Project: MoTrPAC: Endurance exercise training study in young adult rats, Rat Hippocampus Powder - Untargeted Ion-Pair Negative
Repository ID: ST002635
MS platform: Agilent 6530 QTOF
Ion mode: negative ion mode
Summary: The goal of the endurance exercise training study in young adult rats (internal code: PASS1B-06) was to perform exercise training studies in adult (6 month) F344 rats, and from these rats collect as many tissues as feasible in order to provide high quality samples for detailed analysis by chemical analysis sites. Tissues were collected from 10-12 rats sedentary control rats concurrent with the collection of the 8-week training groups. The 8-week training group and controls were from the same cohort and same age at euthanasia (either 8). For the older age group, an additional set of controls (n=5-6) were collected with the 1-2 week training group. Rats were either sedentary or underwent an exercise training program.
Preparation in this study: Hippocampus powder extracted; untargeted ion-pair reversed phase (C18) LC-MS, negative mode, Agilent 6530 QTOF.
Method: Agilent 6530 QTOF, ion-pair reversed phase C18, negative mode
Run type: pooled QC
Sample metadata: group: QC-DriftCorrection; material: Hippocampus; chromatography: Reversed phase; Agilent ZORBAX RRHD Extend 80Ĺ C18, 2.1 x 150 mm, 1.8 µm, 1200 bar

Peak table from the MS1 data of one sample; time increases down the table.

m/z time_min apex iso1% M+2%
1067.103 15.14 3.2e3 48 -
1137.542 15.14 3.0e3 63 -
834.468 15.14 2.8e3 66 -
470.226 15.14 2.4e3 - -
388.223 15.14 2.4e3 - -
629.195 15.14 2.2e3 - -
724.248 15.14 1.9e3 - -
575.330 15.14 1.7e3 - -
919.440 15.14 1.5e3 - -
480.272 15.14 1.5e3 - -
727.535 15.14 1.5e3 - -
741.337 15.14 1.4e3 - -
491.285 15.14 1.4e3 - -
1017.536 15.14 1.3e3 - -
1174.487 15.14 1.3e3 60 -
727.317 15.14 1.3e3 - -
566.306 15.14 1.2e3 - -
1100.566 15.14 1.2e3 - -
799.136 15.14 1.1e3 - -
820.449 15.14 1.1e3 74 -
471.967 15.14 1.1e3 - -
297.130 15.14 1.1e3 - -
905.430 15.14 1.0e3 66 -
644.298 15.14 9.3e2 - -
381.203 15.15 3.3e3 - -
591.246 15.15 3.2e3 - -
1152.076 15.15 3.1e3 - -
983.918 15.15 3.1e3 41 -
573.379 15.15 2.6e3 43 -
1004.542 15.15 2.0e3 67 -
594.087 15.15 1.7e3 - -
657.226 15.15 1.6e3 - -
714.168 15.15 1.4e3 - -
471.230 15.15 1.4e3 - -
673.243 15.15 1.3e3 - -
676.221 15.15 1.2e3 - -
1089.514 15.15 1.2e3 - -
632.297 15.15 1.1e3 - -
143.980 15.15 1.1e3 - -
608.305 15.15 1.1e3 - -
